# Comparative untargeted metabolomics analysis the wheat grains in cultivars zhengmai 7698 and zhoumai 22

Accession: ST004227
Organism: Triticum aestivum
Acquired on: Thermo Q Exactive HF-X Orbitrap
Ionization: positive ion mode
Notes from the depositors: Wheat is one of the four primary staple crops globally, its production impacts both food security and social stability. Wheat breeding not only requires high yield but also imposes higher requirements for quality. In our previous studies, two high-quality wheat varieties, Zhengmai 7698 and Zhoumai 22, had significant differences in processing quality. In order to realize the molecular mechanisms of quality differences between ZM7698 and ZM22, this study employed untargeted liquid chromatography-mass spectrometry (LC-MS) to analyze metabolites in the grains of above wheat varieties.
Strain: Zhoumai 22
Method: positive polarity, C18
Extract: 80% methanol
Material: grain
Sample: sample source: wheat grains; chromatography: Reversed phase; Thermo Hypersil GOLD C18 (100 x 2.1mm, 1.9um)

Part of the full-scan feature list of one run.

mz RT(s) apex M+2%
1055.743 660 7.3e6 -
1325.900 660 6.6e6 47
149.761 660 5.7e6 -
149.873 660 5.1e6 -
1282.977 660 4.9e6 -
479.313 660 4.5e6 -
1402.969 660 4.1e6 43
680.480 661 9.2e6 -
784.486 662 2.9e7 13
776.580 662 5.2e6 -
449.303 662 2.2e7 -
1109.733 662 1.1e7 28
995.592 662 8.8e6 19
685.525 662 4.7e6 -
716.522 662 4.5e6 -
920.460 662 4.5e6 -
463.261 663 4.6e6 -
1309.810 663 4.8e6 43
478.287 663 4.5e6 -
575.504 664 8.9e6 -
625.382 664 8.4e6 -
104.398 664 7.3e6 -
104.400 664 4.7e6 -
586.517 664 4.2e6 -
104.509 664 3.9e6 -
647.363 665 2.9e7 9
645.470 665 1.1e7 -
349.310 666 7.7e6 -
655.468 667 1.1e7 20
342.116 667 9.8e6 -
629.476 667 6.5e6 -
797.517 668 1.7e7 16
163.013 668 1.4e7 -
498.901 668 1.3e7 -
566.889 668 1.1e7 -
634.876 668 9.0e6 -
702.863 668 8.5e6 -
776.232 668 6.9e6 57
445.271 668 6.5e6 -
646.258 668 5.9e6 -
362.926 668 1.8e7 -
781.188 668 1.7e7 -
782.189 668 1.5e7 35
133.003 668 6.8e6 -
450.342 668 4.4e6 -
346.308 668 4.4e6 -
197.079 669 6.5e6 -
423.323 669 5.2e6 -
158.964 670 2.5e7 -
435.324 670 9.5e6 -
373.269 671 9.6e6 -
397.383 671 5.1e6 -
815.527 672 5.1e6 -
590.196 672 7.1e6 -
320.292 673 8.8e6 -
298.311 673 7.4e6 -
915.705 673 2.3e7 -
931.701 674 7.1e6 -
1199.773 674 6.2e6 33
869.536 674 4.6e6 -
702.320 674 4.5e6 -
610.185 674 4.1e6 44
375.326 675 1.2e7 -
730.538 675 1.2e7 -
215.126 675 6.8e6 -
905.758 675 5.0e6 -
772.585 675 4.2e6 -
927.726 675 4.0e6 -
655.492 675 2.1e7 -
919.734 675 1.7e7 -
1063.779 675 9.2e6 30
851.712 675 7.8e6 -
597.488 675 6.4e6 -
853.727 675 5.7e6 -
237.080 675 3.8e6 -
917.719 676 2.6e7 -
817.521 676 2.0e7 23
814.632 676 1.0e7 15
796.593 676 8.7e6 -
647.486 676 8.0e6 -
752.520 676 5.6e6 -
669.180 676 5.6e6 -
601.192 676 5.3e6 -
527.188 676 4.2e6 -
886.754 676 4.0e6 -
965.742 676 3.9e6 -
879.744 676 3.9e6 -
397.230 676 2.1e7 -
465.218 676 2.1e7 -
642.515 676 2.0e7 -
387.278 676 1.0e7 -
635.497 676 4.6e6 -
533.205 676 4.0e6 -
836.614 676 4.0e6 -
355.252 677 1.2e7 -
782.284 677 7.2e6 -
409.260 677 5.4e6 -
932.704 677 4.2e6 -
403.327 678 1.8e7 -
337.274 678 1.8e7 -
